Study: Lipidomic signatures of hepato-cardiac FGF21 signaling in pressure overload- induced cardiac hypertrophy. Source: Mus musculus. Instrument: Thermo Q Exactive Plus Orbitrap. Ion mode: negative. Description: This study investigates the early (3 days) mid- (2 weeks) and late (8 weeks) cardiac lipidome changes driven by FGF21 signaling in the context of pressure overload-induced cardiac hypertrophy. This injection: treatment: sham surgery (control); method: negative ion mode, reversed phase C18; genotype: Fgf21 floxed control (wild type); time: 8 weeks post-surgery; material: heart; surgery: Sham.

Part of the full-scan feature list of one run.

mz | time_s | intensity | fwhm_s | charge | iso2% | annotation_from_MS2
695.5952 | 827 | 9.4e5 | 4 | 1 | - |
859.6921 | 831 | 1.8e7 | 6 | 1 | 15 |
158.0811 | 831 | 6.7e5 | 40 | - | - |
876.6822 | 831 | 1.2e6 | 6 | 1 | 15 |
806.5981 | 837 | 4.9e5 | 4 | - | - |
692.6208 | 838 | 7.3e6 | 4 | 1 | 11 |
709.6108 | 838 | 2.0e6 | 5 | 1 | - |
666.6053 | 839 | 1.5e7 | 4 | 1 | 10 |
683.5950 | 839 | 4.1e6 | 4 | 1 | 9 |
780.5824 | 839 | 9.3e5 | 4 | 1 | - |
204.9396 | 839 | 7.6e5 | 52 | - | - |
656.5761 | 839 | 6.9e5 | 4 | 1 | - |
202.9388 | 839 | 5.3e5 | 63 | - | - |
201.9400 | 839 | 5.1e5 | 85 | - | - |
198.9409 | 839 | 4.3e5 | 86 | - | - |
856.6894 | 841 | 1.1e6 | 4 | 1 | 16 |
692.6208 | 844 | 3.5e6 | 3 | 1 | - |
709.6110 | 844 | 1.3e6 | 3 | 1 | 14 |
156.8936 | 845 | 5.5e5 | 42 | - | - |
190.8874 | 849 | 5.5e5 | 7 | - | - |
873.7079 | 849 | 5.4e5 | 7 | 1 | 20 |
200.8580 | 854 | 8.1e5 | 20 | - | - |
697.6109 | 856 | 1.5e6 | 3 | 1 | 12 |
680.6208 | 857 | 5.7e6 | 4 | 1 | 10 |
198.9034 | 858 | 1.7e6 | 17 | - | - |
1009.7493 | 858 | 1.0e6 | 5 | 1 | 22 | C58H106O11P-
243.8993 | 859 | 1.3e7 | 32 | - | - |
245.8946 | 859 | 5.2e6 | 31 | - | - |
244.8970 | 859 | 4.4e6 | 16 | 1 | 5 |
325.1849 | 859 | 2.4e6 | 80 | - | - |
217.8776 | 859 | 1.3e6 | 6 | - | - |
1028.7703 | 859 | 1.3e6 | 4 | 1 | 22 |
200.8580 | 859 | 9.8e5 | 21 | - | - |
171.8842 | 859 | 8.6e5 | 6 | - | - |
247.8922 | 859 | 7.7e5 | 30 | - | - |
190.8583 | 859 | 6.9e5 | 5 | - | - |
216.8796 | 859 | 5.6e5 | 6 | - | - |
192.8554 | 859 | 4.4e5 | 5 | - | - |
219.8748 | 859 | 4.4e5 | 6 | - | - |
197.8513 | 859 | 4.3e5 | 6 | - | - |
246.8236 | 865 | 5.5e5 | 46 | - | - |
190.8874 | 868 | 5.6e5 | 16 | - | - |
694.6364 | 872 | 7.2e6 | 4 | 1 | 11 |
711.6265 | 872 | 2.3e6 | 4 | 1 | 11 |
808.6139 | 872 | 5.3e5 | 4 | 1 | - |
243.8993 | 884 | 6.3e6 | 4 | - | - |
245.8947 | 884 | 2.3e6 | 4 | - | - |
180.8585 | 884 | 1.9e6 | 6 | - | - |
178.8577 | 884 | 1.3e6 | 6 | - | - |
177.8589 | 884 | 1.3e6 | 6 | - | - |
174.8599 | 884 | 1.2e6 | 6 | - | - |
244.8970 | 884 | 1.0e6 | 4 | 1 | - |
212.8487 | 884 | 9.7e5 | 7 | - | - |
182.8606 | 884 | 7.7e5 | 7 | - | - |
179.8591 | 884 | 6.7e5 | 7 | - | - |
210.8479 | 884 | 6.5e5 | 7 | - | - |
209.8491 | 884 | 6.1e5 | 8 | - | - |
182.8556 | 884 | 6.0e5 | 6 | - | - |
206.8500 | 884 | 5.8e5 | 8 | - | - |
176.8583 | 884 | 5.6e5 | 6 | - | - |
207.8778 | 884 | 5.3e5 | 4 | - | - |
216.8797 | 884 | 4.9e5 | 4 | - | - |
198.9035 | 884 | 4.6e5 | 4 | - | - |
217.8776 | 884 | 4.4e5 | 4 | - | - |
794.6225 | 884 | 4.2e5 | 4 | 1 | 15 |
180.8551 | 884 | 4.2e5 | 7 | - | - |
214.8508 | 884 | 4.2e5 | 8 | - | - |
1445.9501 | 887 | 5.2e5 | 5 | 1 | 42 |
1495.9659 | 890 | 6.9e6 | 5 | 1 | 39 |
747.4801 | 890 | 6.3e5 | 5 | 2 | - |
177.8589 | 896 | 5.2e5 | 7 | - | - |
178.8578 | 896 | 4.8e5 | 8 | - | - |
1471.9655 | 897 | 6.0e5 | 6 | 1 | - |
174.8599 | 897 | 4.3e5 | 8 | - | - |
1421.9510 | 899 | 5.2e5 | 5 | 1 | 44 |
1447.9660 | 901 | 1.3e7 | 5 | 1 | 43 |
723.4800 | 901 | 6.1e5 | 5 | 2 | - |
1473.9813 | 905 | 1.3e6 | 6 | 1 | 44 |
1497.9811 | 906 | 1.6e6 | 6 | 1 | - |
174.8599 | 911 | 5.2e5 | 6 | - | - |
325.1849 | 912 | 2.5e6 | 26 | - | - |
245.8947 | 913 | 4.1e5 | 5 | - | - |
243.8992 | 914 | 1.1e6 | 5 | - | - |
1449.9816 | 918 | 5.6e6 | 5 | 1 | 45 |
1475.9968 | 921 | 8.6e5 | 7 | 1 | 44 |
325.1849 | 921 | 2.3e6 | 4 | - | - |
325.1849 | 927 | 2.3e6 | 6 | - | - |
1451.9971 | 934 | 1.1e6 | 7 | 1 | 42 |
325.1849 | 936 | 2.3e6 | 4 | - | - |
177.8589 | 940 | 9.2e5 | 48 | - | - |
325.1849 | 944 | 2.3e6 | 3 | - | - |
325.1849 | 950 | 2.6e6 | 11 | - | - |
247.8922 | 960 | 5.3e5 | 16 | - | - |
207.8778 | 960 | 4.9e5 | 19 | - | - |
200.8581 | 960 | 4.8e5 | 47 | - | - |
243.8993 | 961 | 1.1e7 | 11 | - | - |
245.8947 | 961 | 4.0e6 | 17 | - | - |
244.8970 | 961 | 2.9e6 | 10 | 1 | 5 |
158.0811 | 961 | 1.2e6 | 241 | - | - |
198.9034 | 961 | 1.1e6 | 11 | - | - |
217.8776 | 961 | 1.0e6 | 9 | - | - |
171.8842 | 961 | 7.1e5 | 9 | - | - |
190.8583 | 961 | 6.9e5 | 9 | - | - |
216.8797 | 961 | 6.0e5 | 10 | - | - |
192.8554 | 961 | 5.7e5 | 8 | - | - |
209.8491 | 961 | 4.6e5 | 19 | - | - |
325.1849 | 969 | 2.7e6 | 16 | - | - |
325.1848 | 974 | 3.0e6 | 5 | - | - |
180.8585 | 979 | 1.3e6 | 63 | - | - |
197.8071 | 979 | 1.1e6 | 168 | - | - |
172.0968 | 979 | 1.0e6 | 241 | - | - |
178.8578 | 979 | 9.7e5 | 17 | - | - |
174.8599 | 979 | 9.2e5 | 19 | - | - |
195.8100 | 979 | 8.7e5 | 168 | - | - |
212.8487 | 979 | 7.0e5 | 21 | - | - |
190.8583 | 979 | 6.7e5 | 7 | - | - |
199.8042 | 979 | 5.9e5 | 15 | - | - |
179.8591 | 979 | 5.3e5 | 11 | - | - |
182.8606 | 979 | 5.2e5 | 13 | - | - |
210.8479 | 979 | 5.0e5 | 16 | - | - |
176.8584 | 979 | 4.5e5 | 14 | - | - |
297.1533 | 984 | 1.1e6 | 191 | - | - | C16H25O3S-
729.6163 | 986 | 5.5e5 | 6 | 1 | 14 |
325.1849 | 987 | 3.6e6 | 18 | - | - |
745.6113 | 987 | 7.3e5 | 6 | 1 | - |
325.1849 | 1005 | 3.5e6 | 20 | - | - |
325.1848 | 1016 | 3.3e6 | 3 | - | - |
325.1848 | 1021 | 3.3e6 | 4 | - | - |
297.1533 | 1043 | 1.4e6 | 67 | - | - | C16H25O3S-
326.1883 | 1121 | 1.1e6 | 131 | - | - |
311.1642 | 1122 | 6.6e5 | 88 | - | - |
762.6012 | 1123 | 7.2e5 | 82 | - | - |
265.1482 | 1124 | 7.0e5 | 120 | - | - |
339.2005 | 1128 | 3.3e6 | 134 | 1 | - |
311.1692 | 1129 | 4.5e6 | 136 | - | - | C17H27O3S-
297.1533 | 1129 | 2.2e6 | 86 | 1 | 5 | C16H25O3S-
265.1482 | 1130 | 7.2e5 | 11 | - | - |
325.1849 | 1131 | 5.9e6 | 116 | - | - | C18H29O3S-
312.1726 | 1131 | 8.8e5 | 84 | 1 | - |
231.9314 | 1139 | 6.3e5 | 6 | - | - |
187.9409 | 1139 | 4.4e5 | 5 | - | - |
188.8867 | 1145 | 5.3e5 | 4 | - | - |
204.9396 | 1146 | 1.2e6 | 16 | - | - |
198.9410 | 1146 | 6.9e5 | 16 | - | - |
200.9393 | 1146 | 4.6e5 | 16 | - | - |
202.9389 | 1147 | 8.2e5 | 16 | - | - |
201.9400 | 1147 | 7.8e5 | 17 | - | - |
203.9402 | 1147 | 4.9e5 | 16 | - | - |
206.9417 | 1148 | 4.8e5 | 17 | - | - |
155.8858 | 1149 | 4.2e5 | 12 | - | - |
159.8837 | 1153 | 4.6e5 | 13 | - | - |
158.8849 | 1154 | 4.7e5 | 18 | - | - |
189.8880 | 1156 | 4.5e5 | 19 | - | - |
159.8837 | 1161 | 4.8e5 | 20 | - | - |
192.8894 | 1161 | 4.8e5 | 38 | - | - |
186.8870 | 1168 | 4.3e5 | 25 | - | - |
